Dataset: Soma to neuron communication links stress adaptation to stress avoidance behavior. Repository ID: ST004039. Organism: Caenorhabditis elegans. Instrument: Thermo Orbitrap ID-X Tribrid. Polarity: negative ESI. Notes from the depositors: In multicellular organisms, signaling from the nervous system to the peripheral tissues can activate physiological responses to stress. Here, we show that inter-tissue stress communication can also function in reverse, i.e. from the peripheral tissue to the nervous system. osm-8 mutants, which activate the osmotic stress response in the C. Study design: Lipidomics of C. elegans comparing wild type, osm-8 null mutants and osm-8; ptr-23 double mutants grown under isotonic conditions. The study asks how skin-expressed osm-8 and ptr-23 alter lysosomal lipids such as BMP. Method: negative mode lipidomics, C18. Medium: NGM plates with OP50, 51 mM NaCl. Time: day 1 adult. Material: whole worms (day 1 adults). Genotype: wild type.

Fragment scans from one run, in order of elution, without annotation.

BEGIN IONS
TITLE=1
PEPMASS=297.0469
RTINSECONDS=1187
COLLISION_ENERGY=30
215.094 100
121.030 99
297.049 86
148.914 68
END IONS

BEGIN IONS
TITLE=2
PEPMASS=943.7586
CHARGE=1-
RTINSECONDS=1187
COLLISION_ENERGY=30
316.281 100
360.157 96
434.435 92
574.004 87
698.128 86
END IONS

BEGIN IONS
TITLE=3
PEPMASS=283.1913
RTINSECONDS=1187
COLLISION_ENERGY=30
283.264 100
283.198 1
END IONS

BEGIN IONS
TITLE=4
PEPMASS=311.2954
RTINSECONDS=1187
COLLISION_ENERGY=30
311.297 100
223.207 48
267.199 22
287.062 18
87.088 15
END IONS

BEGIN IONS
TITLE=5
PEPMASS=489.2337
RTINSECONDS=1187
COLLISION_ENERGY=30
59.014 100
87.502 45
94.207 42
END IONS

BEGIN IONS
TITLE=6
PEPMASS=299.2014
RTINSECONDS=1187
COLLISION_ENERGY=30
217.004 100
59.014 84
87.009 26
END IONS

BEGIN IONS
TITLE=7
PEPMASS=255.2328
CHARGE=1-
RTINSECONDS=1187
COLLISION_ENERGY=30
255.233 100
173.045 1
END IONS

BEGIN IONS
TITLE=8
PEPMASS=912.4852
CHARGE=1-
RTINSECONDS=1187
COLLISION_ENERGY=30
121.029 100
739.119 2
247.676 2
108.462 2
180.902 2
END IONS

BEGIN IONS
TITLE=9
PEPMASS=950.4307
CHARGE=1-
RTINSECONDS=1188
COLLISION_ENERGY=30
100.934 100
158.975 41
283.265 33
445.980 12
737.560 11
252.150 10
369.168 10
END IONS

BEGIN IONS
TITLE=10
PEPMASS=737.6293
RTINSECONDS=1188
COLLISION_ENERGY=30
677.662 100
434.438 21
125.697 16
157.492 16
609.460 15
157.452 14
END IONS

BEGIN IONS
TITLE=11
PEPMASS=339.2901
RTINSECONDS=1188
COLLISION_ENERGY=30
339.288 100
216.727 12
51.104 12
95.227 11
103.654 11
67.083 10
64.499 10
55.250 10
129.632 10
95.002 9
66.698 9
END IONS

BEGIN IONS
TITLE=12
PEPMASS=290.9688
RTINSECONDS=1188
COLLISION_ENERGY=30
61.988 100
59.014 18
92.092 7
127.001 7
END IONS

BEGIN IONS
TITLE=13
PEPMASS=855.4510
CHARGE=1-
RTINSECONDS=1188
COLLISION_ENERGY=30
584.320 100
810.610 98
174.961 88
652.586 87
111.954 86
490.215 85
390.758 85
255.078 82
556.621 81
325.386 81
215.975 79
212.894 78
519.976 78
526.225 78
END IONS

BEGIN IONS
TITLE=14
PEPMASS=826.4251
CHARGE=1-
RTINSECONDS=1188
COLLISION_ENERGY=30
144.731 100
120.631 85
END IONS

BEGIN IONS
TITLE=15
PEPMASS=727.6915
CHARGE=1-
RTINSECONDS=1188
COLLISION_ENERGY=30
667.668 100
281.249 48
182.210 24
367.768 23
440.167 22
243.836 21
END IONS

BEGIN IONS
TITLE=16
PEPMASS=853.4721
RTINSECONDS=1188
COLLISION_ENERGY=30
103.068 100
837.891 100
354.780 97
258.727 96
119.147 83
END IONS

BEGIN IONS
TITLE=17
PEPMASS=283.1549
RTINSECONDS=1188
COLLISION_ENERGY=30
283.264 100
283.347 1
283.199 1
END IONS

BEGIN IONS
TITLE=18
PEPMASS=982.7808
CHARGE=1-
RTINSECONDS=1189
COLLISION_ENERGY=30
281.249 100
267.233 79
282.252 48
268.236 35
255.233 30
269.248 27
256.237 13
270.252 13
295.264 8
241.218 8
281.285 7
267.266 7
982.789 6
242.219 5
END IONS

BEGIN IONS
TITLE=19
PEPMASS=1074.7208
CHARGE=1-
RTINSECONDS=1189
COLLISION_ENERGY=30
283.265 100
188.098 7
315.431 7
176.612 7
END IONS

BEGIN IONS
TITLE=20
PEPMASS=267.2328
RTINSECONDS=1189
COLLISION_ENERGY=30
267.232 100
260.925 7
END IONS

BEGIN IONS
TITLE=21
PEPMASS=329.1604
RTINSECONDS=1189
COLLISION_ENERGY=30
59.014 100
329.163 86
87.009 36
308.200 35
END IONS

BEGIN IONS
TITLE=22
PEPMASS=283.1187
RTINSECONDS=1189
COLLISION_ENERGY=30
283.264 100
282.251 1
283.198 1
283.347 1
283.156 1
END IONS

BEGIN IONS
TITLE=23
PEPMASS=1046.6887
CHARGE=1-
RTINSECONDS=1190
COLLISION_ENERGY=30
255.233 100
305.250 57
295.264 32
303.232 16
505.871 15
END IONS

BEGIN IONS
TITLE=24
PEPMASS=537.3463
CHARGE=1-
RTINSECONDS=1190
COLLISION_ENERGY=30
59.014 100
477.331 66
524.215 37
520.688 33
END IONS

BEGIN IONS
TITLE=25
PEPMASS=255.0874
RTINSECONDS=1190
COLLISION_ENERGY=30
255.233 100
255.199 5
255.162 1
END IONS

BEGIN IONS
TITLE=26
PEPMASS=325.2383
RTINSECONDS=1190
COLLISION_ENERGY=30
325.237 100
113.854 64
194.124 61
63.948 59
57.063 58
END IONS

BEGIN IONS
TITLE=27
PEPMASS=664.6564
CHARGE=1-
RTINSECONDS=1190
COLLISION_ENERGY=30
664.661 100
420.422 35
632.632 17
616.635 14
392.390 14
377.379 10
436.415 7
END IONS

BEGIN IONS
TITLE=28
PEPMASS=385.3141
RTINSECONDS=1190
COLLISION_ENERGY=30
369.282 100
91.022 37
59.014 33
385.313 27
168.977 24
END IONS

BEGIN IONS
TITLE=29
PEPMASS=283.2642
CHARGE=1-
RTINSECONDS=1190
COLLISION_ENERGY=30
283.264 100
283.197 1
283.347 1
283.329 1
END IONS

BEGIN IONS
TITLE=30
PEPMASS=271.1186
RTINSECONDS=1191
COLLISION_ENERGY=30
271.121 100
227.129 53
59.014 50
87.009 36
121.120 28
67.991 24
END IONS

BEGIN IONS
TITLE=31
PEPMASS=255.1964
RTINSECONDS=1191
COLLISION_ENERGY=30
255.233 100
255.199 6
255.161 1
255.124 1
END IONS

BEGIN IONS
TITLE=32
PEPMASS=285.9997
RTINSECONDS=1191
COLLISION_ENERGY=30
59.014 100
129.104 15
167.074 14
122.001 13
END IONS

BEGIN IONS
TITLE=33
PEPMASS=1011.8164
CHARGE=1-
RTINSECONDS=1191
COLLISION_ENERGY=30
281.249 100
1011.828 67
282.252 51
283.262 23
295.267 14
113.863 13
530.603 13
610.145 13
229.023 13
267.235 13
END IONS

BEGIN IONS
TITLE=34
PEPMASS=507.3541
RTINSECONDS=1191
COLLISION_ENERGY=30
59.014 100
255.304 24
201.927 23
82.042 23
END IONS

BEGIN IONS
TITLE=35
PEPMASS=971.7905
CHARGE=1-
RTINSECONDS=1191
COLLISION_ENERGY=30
281.251 100
698.562 87
423.078 81
END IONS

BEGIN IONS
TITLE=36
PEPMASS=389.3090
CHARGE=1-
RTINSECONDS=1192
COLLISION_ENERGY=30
59.014 100
369.285 2
329.162 1
60.988 1
END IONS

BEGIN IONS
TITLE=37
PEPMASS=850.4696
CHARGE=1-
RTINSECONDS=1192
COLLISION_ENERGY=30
140.789 100
203.155 94
637.888 93
230.987 90
END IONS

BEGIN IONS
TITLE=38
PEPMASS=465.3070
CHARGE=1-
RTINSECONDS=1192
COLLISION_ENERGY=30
59.014 100
405.285 30
61.988 10
END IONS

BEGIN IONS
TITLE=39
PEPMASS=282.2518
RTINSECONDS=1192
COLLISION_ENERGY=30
282.252 100
201.027 8
128.119 6
92.090 5
97.869 5
END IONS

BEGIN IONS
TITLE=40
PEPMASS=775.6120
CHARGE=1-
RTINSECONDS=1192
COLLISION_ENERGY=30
715.592 100
305.248 57
716.596 17
306.255 17
303.235 14
152.997 11
396.712 10
683.287 9
125.086 8
453.083 8
148.900 8
END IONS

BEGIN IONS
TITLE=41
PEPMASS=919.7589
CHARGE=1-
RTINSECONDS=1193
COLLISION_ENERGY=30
466.569 100
685.861 94
590.328 85
166.000 78
END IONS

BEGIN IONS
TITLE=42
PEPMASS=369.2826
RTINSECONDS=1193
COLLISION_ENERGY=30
369.284 100
59.014 16
99.009 15
291.011 9
END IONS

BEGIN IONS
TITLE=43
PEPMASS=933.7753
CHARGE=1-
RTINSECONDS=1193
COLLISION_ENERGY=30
184.107 100
299.527 86
267.372 80
124.334 79
273.615 79
END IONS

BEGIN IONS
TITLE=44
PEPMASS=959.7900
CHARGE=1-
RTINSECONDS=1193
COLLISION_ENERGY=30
118.833 100
194.115 98
837.927 97
932.721 97
501.187 97
813.513 96
326.842 95
225.225 95
563.368 94
347.430 94
409.827 93
469.959 93
256.212 93
216.930 93
END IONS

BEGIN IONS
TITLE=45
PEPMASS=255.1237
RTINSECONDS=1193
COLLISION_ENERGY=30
255.233 100
255.199 5
255.162 1
255.124 1
END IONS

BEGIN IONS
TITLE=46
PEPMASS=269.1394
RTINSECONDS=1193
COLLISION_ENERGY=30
263.801 100
END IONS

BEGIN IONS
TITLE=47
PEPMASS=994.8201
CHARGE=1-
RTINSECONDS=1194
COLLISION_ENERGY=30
279.233 100
994.812 56
281.249 22
279.269 12
267.233 11
295.262 9
126.170 8
732.595 7
END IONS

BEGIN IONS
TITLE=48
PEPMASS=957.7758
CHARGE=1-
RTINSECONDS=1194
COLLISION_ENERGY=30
241.218 100
269.248 100
591.912 80
124.076 77
END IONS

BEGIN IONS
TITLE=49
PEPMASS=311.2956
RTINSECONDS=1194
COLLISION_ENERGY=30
311.298 100
223.208 51
267.197 19
133.990 15
END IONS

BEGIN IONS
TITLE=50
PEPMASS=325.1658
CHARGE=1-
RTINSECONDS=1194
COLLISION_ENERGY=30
59.014 100
END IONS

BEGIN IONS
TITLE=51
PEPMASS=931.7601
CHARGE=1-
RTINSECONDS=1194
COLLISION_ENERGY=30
99.980 100
147.859 94
138.274 93
124.560 84
END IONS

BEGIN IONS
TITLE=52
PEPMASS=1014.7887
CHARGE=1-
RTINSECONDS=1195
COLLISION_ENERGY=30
301.216 100
247.269 47
163.552 42
END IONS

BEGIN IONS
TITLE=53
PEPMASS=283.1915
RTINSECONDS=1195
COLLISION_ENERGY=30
283.264 100
283.198 1
283.347 1
END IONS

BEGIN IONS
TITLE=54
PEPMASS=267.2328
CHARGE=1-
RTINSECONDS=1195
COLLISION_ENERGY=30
267.233 100
62.052 7
END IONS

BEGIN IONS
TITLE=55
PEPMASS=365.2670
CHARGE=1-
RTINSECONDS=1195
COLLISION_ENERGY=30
283.264 100
365.267 22
121.030 9
64.065 7
END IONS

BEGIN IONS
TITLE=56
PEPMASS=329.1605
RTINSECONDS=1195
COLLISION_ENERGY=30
59.014 100
329.158 79
143.072 65
87.008 39
END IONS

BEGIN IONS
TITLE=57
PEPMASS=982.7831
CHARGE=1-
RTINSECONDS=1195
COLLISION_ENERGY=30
267.233 100
281.249 45
269.248 33
295.265 15
255.232 7
268.237 6
253.216 6
283.265 6
288.271 4
732.564 4
599.377 4
179.837 3
END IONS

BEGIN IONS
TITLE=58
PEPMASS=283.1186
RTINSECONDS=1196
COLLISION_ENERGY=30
283.264 100
282.253 1
283.199 1
283.156 1
END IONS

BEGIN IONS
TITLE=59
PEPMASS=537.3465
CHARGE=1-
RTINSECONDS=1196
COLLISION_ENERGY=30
477.327 100
59.014 96
268.012 34
183.915 30
END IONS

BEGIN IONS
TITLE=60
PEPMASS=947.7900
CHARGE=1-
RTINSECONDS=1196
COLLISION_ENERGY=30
172.949 100
559.877 100
284.890 97
743.579 97
714.854 96
468.462 96
650.333 95
780.578 94
741.638 94
667.950 92
594.231 91
318.338 91
115.102 90
761.454 90
END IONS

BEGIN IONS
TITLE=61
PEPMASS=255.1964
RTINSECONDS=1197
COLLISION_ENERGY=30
255.233 100
255.199 6
255.161 1
END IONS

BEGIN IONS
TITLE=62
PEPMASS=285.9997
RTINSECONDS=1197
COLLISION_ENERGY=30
59.014 100
77.893 19
218.923 17
97.058 16
END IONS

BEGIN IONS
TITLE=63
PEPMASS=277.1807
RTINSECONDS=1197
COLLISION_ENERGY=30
277.183 100
59.014 26
57.034 20
72.076 19
271.274 19
128.865 18
END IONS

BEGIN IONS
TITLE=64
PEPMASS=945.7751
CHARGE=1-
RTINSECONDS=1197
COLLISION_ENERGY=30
173.794 100
203.082 89
END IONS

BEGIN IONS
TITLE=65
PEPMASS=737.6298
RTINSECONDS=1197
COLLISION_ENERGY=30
678.677 100
411.382 20
434.434 15
295.266 7
263.736 6
END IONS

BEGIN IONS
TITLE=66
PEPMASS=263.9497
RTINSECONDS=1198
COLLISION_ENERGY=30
59.014 100
66.683 68
55.633 62
99.660 57
80.802 57
57.334 57
248.336 56
END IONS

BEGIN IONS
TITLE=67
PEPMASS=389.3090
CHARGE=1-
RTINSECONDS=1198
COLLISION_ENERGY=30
59.014 100
369.283 2
END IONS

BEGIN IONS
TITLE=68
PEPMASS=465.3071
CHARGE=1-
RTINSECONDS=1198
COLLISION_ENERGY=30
59.014 100
405.285 31
350.639 5
191.664 5
138.711 5
100.341 5
89.160 4
END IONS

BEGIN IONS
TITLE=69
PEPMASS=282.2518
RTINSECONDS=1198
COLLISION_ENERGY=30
282.252 100
243.222 6
186.967 6
55.016 6
204.834 5
END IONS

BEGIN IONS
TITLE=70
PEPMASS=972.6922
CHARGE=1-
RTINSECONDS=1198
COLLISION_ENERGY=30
241.217 100
269.243 79
185.460 74
END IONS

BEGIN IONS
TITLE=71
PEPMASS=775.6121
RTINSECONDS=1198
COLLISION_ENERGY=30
715.593 100
305.247 53
716.592 31
306.253 13
752.651 8
176.194 8
524.665 8
END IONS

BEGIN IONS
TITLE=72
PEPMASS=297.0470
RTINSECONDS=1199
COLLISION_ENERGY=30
121.029 100
225.247 77
END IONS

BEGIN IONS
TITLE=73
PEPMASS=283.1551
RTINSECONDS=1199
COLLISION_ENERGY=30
283.264 100
283.198 1
283.347 1
END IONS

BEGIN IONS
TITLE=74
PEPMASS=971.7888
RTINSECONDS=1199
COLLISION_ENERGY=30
269.249 100
971.790 60
241.217 53
255.233 44
270.252 38
242.222 30
659.115 29
END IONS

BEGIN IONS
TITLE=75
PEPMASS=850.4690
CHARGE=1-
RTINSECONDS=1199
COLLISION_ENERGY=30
294.463 100
391.084 96
END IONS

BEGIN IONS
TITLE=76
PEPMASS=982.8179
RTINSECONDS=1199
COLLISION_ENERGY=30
281.248 100
982.815 79
267.233 55
295.264 22
269.251 11
320.983 8
END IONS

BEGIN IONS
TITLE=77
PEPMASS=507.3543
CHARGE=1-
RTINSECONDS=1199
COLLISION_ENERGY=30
59.014 100
462.423 27
143.629 24
67.414 24
110.672 23
68.455 23
219.355 23
66.248 22
END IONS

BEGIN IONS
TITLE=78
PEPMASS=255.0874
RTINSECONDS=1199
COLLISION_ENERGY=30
173.046 100
END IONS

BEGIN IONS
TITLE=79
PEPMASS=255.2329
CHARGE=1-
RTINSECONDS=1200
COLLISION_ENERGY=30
255.233 100
173.047 1
END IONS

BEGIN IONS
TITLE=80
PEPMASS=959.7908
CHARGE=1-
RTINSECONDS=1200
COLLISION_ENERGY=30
822.763 100
147.031 99
599.817 91
END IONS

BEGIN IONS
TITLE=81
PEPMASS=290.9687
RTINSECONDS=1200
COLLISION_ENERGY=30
61.988 100
59.014 11
127.002 7
184.956 7
271.249 6
END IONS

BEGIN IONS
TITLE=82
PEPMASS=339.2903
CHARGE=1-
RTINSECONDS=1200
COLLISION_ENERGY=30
339.288 100
59.014 13
121.030 11
190.831 11
END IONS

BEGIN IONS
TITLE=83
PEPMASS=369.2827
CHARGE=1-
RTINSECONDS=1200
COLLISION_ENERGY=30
369.284 100
99.009 28
59.014 22
235.822 9
END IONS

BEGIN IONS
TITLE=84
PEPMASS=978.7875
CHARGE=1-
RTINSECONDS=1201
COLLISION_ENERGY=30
279.232 100
978.794 42
265.218 35
190.020 14
554.442 12
259.082 12
141.148 12
END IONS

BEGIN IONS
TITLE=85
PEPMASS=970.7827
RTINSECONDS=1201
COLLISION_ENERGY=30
269.250 100
241.218 73
255.235 39
970.790 38
END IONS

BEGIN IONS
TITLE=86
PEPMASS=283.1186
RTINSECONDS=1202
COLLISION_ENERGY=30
283.264 100
282.252 1
283.347 1
283.199 1
END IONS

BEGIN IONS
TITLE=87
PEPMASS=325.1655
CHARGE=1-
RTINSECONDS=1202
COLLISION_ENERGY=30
325.166 100
82.085 41
END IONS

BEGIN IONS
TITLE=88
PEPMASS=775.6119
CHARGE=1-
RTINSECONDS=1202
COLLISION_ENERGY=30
716.593 100
389.257 21
717.597 15
305.249 14
END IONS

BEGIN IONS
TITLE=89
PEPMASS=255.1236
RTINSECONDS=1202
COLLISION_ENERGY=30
173.045 100
255.124 96
END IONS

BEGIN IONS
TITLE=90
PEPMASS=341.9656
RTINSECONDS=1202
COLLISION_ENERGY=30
112.985 100
59.014 26
68.996 16
61.988 16
283.266 13
152.045 12
147.190 10
213.897 10
END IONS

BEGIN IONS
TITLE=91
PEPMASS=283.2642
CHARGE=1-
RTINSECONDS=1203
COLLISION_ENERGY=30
283.264 100
283.198 1
283.347 1
END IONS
